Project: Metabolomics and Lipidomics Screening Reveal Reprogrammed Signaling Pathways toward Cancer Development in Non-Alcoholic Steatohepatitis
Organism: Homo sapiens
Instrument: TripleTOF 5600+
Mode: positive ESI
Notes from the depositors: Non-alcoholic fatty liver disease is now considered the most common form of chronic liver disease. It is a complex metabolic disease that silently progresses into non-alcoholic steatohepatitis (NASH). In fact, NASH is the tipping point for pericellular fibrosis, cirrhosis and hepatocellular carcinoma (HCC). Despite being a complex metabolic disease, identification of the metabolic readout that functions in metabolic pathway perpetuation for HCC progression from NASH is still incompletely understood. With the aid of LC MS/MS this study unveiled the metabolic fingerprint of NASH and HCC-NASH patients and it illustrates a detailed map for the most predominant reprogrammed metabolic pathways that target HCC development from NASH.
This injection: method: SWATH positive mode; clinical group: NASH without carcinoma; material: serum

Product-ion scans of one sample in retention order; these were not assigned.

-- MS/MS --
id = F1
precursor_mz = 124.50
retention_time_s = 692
[55.054:107]
[56.051:49]
[58.065:556]
[59.050:276]
[59.074:142]
[65.039:152]
[66.044:40]
[67.057:41]
[70.068:162]
[72.081:97]
[73.066:127]
[77.039:96]
[78.041:44]
[79.055:44]
[93.061:101]
[108.079:103]
[109.011:114]
[114.093:64]
[118.087:1000]
[121.032:148]
[121.097:43]
[122.095:148]

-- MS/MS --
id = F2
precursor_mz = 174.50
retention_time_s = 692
[67.055:278]
[77.039:298]
[84.960:492]
[105.069:251]
[112.897:340]
[114.895:272]
[120.081:351]
[128.062:266]
[130.064:581]
[133.098:293]
[135.043:273]
[135.110:384]
[149.023:1000]
[150.030:254]
[156.078:327]
[158.152:260]
[159.080:272]
[159.117:284]
[162.113:528]
[163.129:456]
[170.099:294]
[172.110:332]

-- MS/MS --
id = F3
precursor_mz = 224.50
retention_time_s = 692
[73.064:172]
[81.068:192]
[93.069:330]
[97.100:181]
[121.064:183]
[135.079:168]
[146.058:170]
[149.023:1000]
[159.065:280]
[160.069:182]
[163.106:180]
[163.148:257]
[165.052:372]
[195.100:316]
[203.141:170]
[205.087:161]
[205.156:934]
[206.159:233]
[210.140:172]
[217.106:264]
[220.183:215]
[222.186:184]

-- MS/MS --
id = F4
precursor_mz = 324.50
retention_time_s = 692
[85.027:566]
[112.896:331]
[133.091:345]
[175.110:285]
[180.108:312]
[201.048:305]
[224.104:338]
[254.124:276]
[255.111:258]
[285.133:363]
[290.210:286]
[291.197:276]
[299.142:830]
[300.137:392]
[301.151:384]
[302.236:1000]
[303.178:312]
[305.129:261]
[308.220:326]
[312.220:595]
[313.160:466]
[315.137:361]

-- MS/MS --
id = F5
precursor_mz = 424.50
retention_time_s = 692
[112.894:629]
[133.084:345]
[207.030:400]
[221.085:827]
[295.100:602]
[357.210:427]
[402.174:410]
[403.255:451]
[405.230:558]
[406.150:329]
[406.233:371]
[407.204:372]
[408.160:496]
[409.190:1000]
[411.233:416]
[413.193:332]
[414.217:333]
[414.300:459]
[416.252:357]
[417.177:629]
[418.181:379]
[419.223:380]

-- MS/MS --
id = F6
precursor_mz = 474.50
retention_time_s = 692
[147.064:256]
[221.082:405]
[281.047:251]
[295.103:215]
[341.014:731]
[342.019:298]
[343.022:206]
[369.118:304]
[429.087:569]
[430.081:328]
[431.083:230]
[445.118:1000]
[446.119:361]
[447.116:281]
[453.226:254]
[454.268:219]
[459.158:261]
[461.189:203]
[462.144:232]
[464.287:245]
[465.229:233]
[471.133:397]

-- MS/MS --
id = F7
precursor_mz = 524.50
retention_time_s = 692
[147.065:173]
[281.052:1000]
[282.049:283]
[283.048:273]
[333.197:134]
[341.018:136]
[415.037:181]
[416.035:181]
[464.280:223]
[502.161:131]
[503.109:387]
[504.112:204]
[504.272:204]
[505.106:288]
[509.213:189]
[510.250:167]
[511.224:145]
[516.231:157]
[519.144:196]
[520.138:152]
[520.187:202]
[521.253:152]

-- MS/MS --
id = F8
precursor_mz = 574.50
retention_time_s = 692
[327.233:558]
[329.249:620]
[343.168:448]
[357.180:835]
[371.120:544]
[478.238:511]
[554.294:430]
[555.269:1000]
[556.320:726]
[557.281:492]
[558.327:510]
[559.473:708]
[560.371:729]
[561.280:865]
[561.373:828]
[561.490:553]
[563.294:752]
[565.281:693]
[566.287:554]
[567.288:495]
[568.219:753]
[572.279:598]

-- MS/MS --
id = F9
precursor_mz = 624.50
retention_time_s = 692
[180.102:32]
[303.170:69]
[345.122:34]
[355.072:30]
[357.181:378]
[358.185:124]
[395.136:31]
[480.249:71]
[481.254:62]
[601.303:69]
[602.293:43]
[603.317:62]
[604.369:57]
[605.332:1000]
[606.336:550]
[607.335:146]
[608.337:30]
[609.329:88]
[610.181:66]
[610.333:25]
[611.172:38]
[612.185:24]

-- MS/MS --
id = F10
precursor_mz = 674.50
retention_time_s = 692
[133.086:68]
[177.112:62]
[343.210:42]
[429.091:42]
[650.431:37]
[653.369:131]
[654.279:40]
[654.369:48]
[657.239:42]
[658.247:40]
[660.341:41]
[662.296:69]
[663.290:51]
[664.292:39]
[664.335:39]
[665.283:55]
[667.330:47]
[668.303:38]
[669.347:1000]
[670.346:404]
[671.226:36]
[671.343:215]

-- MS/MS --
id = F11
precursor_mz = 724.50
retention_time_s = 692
[133.085:20]
[682.260:19]
[698.785:19]
[701.363:24]
[703.258:21]
[704.199:18]
[704.388:18]
[706.390:19]
[707.213:22]
[710.246:33]
[711.252:23]
[711.362:28]
[713.371:1000]
[714.374:359]
[715.372:176]
[716.369:58]
[717.404:20]
[719.240:34]
[719.430:34]
[720.237:21]
[720.384:43]
[721.413:18]

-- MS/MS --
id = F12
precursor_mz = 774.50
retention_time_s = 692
[648.198:22]
[750.382:24]
[752.275:38]
[752.363:23]
[752.805:28]
[753.241:19]
[755.393:20]
[757.399:1000]
[758.221:44]
[758.399:426]
[758.584:20]
[759.200:20]
[759.331:28]
[759.397:199]
[760.235:37]
[760.395:63]
[761.192:23]
[761.413:49]
[762.416:31]
[765.086:21]
[765.450:23]
[767.179:19]

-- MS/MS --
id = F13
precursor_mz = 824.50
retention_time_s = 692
[187.143:142]
[215.140:196]
[328.224:212]
[343.209:1000]
[344.212:180]
[427.289:191]
[703.408:119]
[802.469:97]
[821.373:98]

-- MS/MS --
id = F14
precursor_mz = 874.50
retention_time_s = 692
[849.301:498]
[850.482:464]
[851.648:501]
[853.769:384]
[854.378:521]
[854.530:405]
[854.638:579]
[854.813:385]
[855.015:1000]
[855.240:425]
[855.836:523]
[857.553:733]
[859.525:407]
[861.523:445]
[861.705:485]
[864.792:387]
[867.106:388]
[868.715:351]
[869.293:390]
[869.711:352]
[870.510:391]
[871.563:645]

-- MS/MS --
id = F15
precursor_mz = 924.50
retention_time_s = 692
[899.570:532]
[901.757:974]
[902.394:584]
[904.405:806]
[904.566:610]
[904.806:583]
[905.342:608]
[905.451:683]
[906.071:536]
[906.536:1000]
[907.237:780]
[908.565:536]
[909.776:535]
[910.273:516]
[916.192:731]
[918.406:516]
[918.576:541]
[918.931:735]
[920.218:614]
[920.408:885]
[921.231:614]
[921.717:541]

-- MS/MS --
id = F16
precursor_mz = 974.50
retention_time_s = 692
[951.645:638]
[953.586:593]
[954.577:816]
[956.096:571]
[958.485:685]
[961.618:887]
[961.795:665]
[961.874:703]
[962.185:597]
[963.214:686]
[963.365:551]
[963.584:705]
[964.468:619]
[965.027:555]
[965.210:664]
[965.435:705]
[965.782:661]
[966.027:1000]
[967.590:752]
[968.438:776]
[970.034:667]
[972.577:621]

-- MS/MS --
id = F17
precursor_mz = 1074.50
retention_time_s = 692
[343.209:425]
[1053.787:454]
[1054.041:466]
[1054.289:613]
[1054.544:392]
[1054.797:380]
[1057.770:881]
[1058.044:933]
[1058.280:960]
[1058.538:834]
[1058.789:741]
[1059.037:1000]
[1059.291:436]
[1059.536:536]
[1063.529:461]
[1063.776:375]
[1064.291:388]
[1067.274:351]
[1067.525:536]
[1067.776:432]
[1068.035:352]
[1068.273:438]

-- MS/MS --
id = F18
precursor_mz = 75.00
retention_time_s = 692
[53.002:97]
[53.039:25]
[55.054:43]
[56.051:26]
[57.034:27]
[58.066:36]
[59.050:1000]
[60.051:60]
[60.083:36]
[61.036:224]
[65.039:28]
[68.048:29]
[69.045:58]
[70.063:58]
[72.078:34]

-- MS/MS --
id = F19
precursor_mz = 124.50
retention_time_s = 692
[58.064:583]
[59.048:541]
[59.071:180]
[60.053:69]
[61.029:83]
[65.039:209]
[66.046:72]
[70.064:168]
[72.078:110]
[73.064:196]
[77.038:280]
[105.070:78]
[107.079:73]
[108.077:238]
[109.006:123]
[111.082:111]
[114.093:82]
[118.085:1000]
[119.084:77]
[121.025:78]
[121.075:196]
[122.092:72]

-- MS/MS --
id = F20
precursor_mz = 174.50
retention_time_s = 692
[81.070:447]
[84.958:938]
[91.053:544]
[93.067:585]
[95.083:485]
[103.050:406]
[105.069:622]
[107.046:791]
[110.062:382]
[115.051:573]
[117.068:368]
[128.059:399]
[129.066:358]
[130.066:761]
[133.061:392]
[135.043:1000]
[137.072:384]
[149.022:994]
[157.088:577]
[162.113:417]
[163.037:542]
[170.093:569]

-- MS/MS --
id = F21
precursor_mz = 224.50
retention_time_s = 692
[129.065:238]
[131.084:229]
[135.101:244]
[141.002:244]
[145.104:236]
[147.117:256]
[149.024:955]
[157.099:226]
[159.067:395]
[161.093:291]
[163.147:281]
[165.055:314]
[173.084:231]
[179.085:233]
[191.118:372]
[195.108:349]
[203.141:257]
[205.159:1000]
[209.151:239]
[219.178:217]
[220.184:276]
[222.112:320]

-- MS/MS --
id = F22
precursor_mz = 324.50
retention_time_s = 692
[85.030:493]
[112.896:418]
[114.893:365]
[227.117:316]
[229.099:317]
[241.099:254]
[256.113:302]
[272.199:251]
[273.190:338]
[275.111:288]
[285.122:249]
[287.152:258]
[297.122:351]
[299.138:682]
[301.157:460]
[302.230:1000]
[307.140:260]
[309.211:269]
[313.153:315]
[315.141:317]
[316.152:253]
[321.150:282]

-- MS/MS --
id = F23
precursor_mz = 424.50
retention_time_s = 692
[112.894:530]
[133.087:524]
[147.062:406]
[207.035:515]
[221.084:968]
[295.107:708]
[296.101:409]
[313.150:458]
[315.079:848]
[333.086:632]
[401.170:389]
[404.238:476]
[408.276:414]
[409.189:898]
[410.127:395]
[410.233:437]
[412.295:946]
[413.155:570]
[413.286:483]
[414.299:573]
[415.178:885]
[419.177:1000]

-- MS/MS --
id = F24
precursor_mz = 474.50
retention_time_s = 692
[147.066:295]
[207.031:244]
[221.084:490]
[341.020:861]
[342.016:234]
[343.013:251]
[369.124:331]
[371.125:237]
[429.091:706]
[430.097:332]
[445.118:1000]
[446.124:247]
[447.118:273]
[453.229:209]
[455.160:335]
[459.171:210]
[464.295:245]
[465.175:212]
[465.269:284]
[469.191:199]
[471.131:360]
[472.184:278]

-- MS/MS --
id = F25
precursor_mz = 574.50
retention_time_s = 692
[133.087:371]
[343.164:441]
[357.181:838]
[551.207:420]
[553.307:391]
[555.263:1000]
[556.301:559]
[557.260:487]
[557.339:484]
[558.320:745]
[559.313:516]
[559.476:534]
[560.363:898]
[561.259:365]
[561.380:396]
[561.488:519]
[565.278:627]
[568.248:457]
[569.226:368]
[570.319:306]
[571.250:353]
[572.298:307]

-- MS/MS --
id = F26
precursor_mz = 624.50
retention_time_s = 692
[180.100:23]
[303.168:63]
[345.121:26]
[355.069:33]
[357.180:352]
[358.184:139]
[359.186:25]
[395.136:42]
[480.247:67]
[481.255:70]
[482.254:32]
[601.295:59]
[602.299:27]
[603.316:78]
[604.363:77]
[605.331:1000]
[606.335:553]
[607.334:147]
[608.329:49]
[609.326:73]
[610.178:43]
[611.183:25]

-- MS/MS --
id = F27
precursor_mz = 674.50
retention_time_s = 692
[89.059:34]
[133.084:70]
[177.112:57]
[355.071:59]
[429.090:62]
[651.280:74]
[651.415:52]
[653.368:142]
[654.352:84]
[657.230:38]
[659.348:40]
[662.277:95]
[663.422:37]
[664.312:73]
[664.415:40]
[665.279:45]
[667.336:71]
[668.344:51]
[669.345:1000]
[670.345:357]
[671.347:171]
[672.351:60]

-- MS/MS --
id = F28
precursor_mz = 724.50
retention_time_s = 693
[89.059:18]
[133.085:28]
[177.083:19]
[685.238:23]
[699.777:23]
[700.276:32]
[701.283:42]
[701.367:31]
[704.336:29]
[709.253:29]
[709.341:18]
[711.307:20]
[711.374:35]
[713.376:1000]
[714.265:24]
[714.373:415]
[715.273:20]
[715.370:219]
[716.369:35]
[717.340:26]
[719.215:30]
[720.413:109]

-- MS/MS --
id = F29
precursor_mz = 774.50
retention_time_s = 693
[508.570:26]
[726.925:20]
[748.399:35]
[750.430:26]
[751.505:27]
[752.312:34]
[752.478:30]
[753.223:30]
[755.858:23]
[757.234:25]
[757.403:1000]
[758.246:34]
[758.410:407]
[759.252:28]
[759.407:181]
[760.233:31]
[760.403:68]
[762.256:31]
[763.121:30]
[763.419:21]
[769.212:21]
[772.431:22]

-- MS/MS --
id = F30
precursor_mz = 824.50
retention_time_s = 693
[187.142:134]
[215.139:180]
[277.118:105]
[328.221:277]
[343.209:1000]
[344.212:199]
[376.187:103]
[427.284:190]
[703.405:123]
[806.417:113]
[811.509:117]
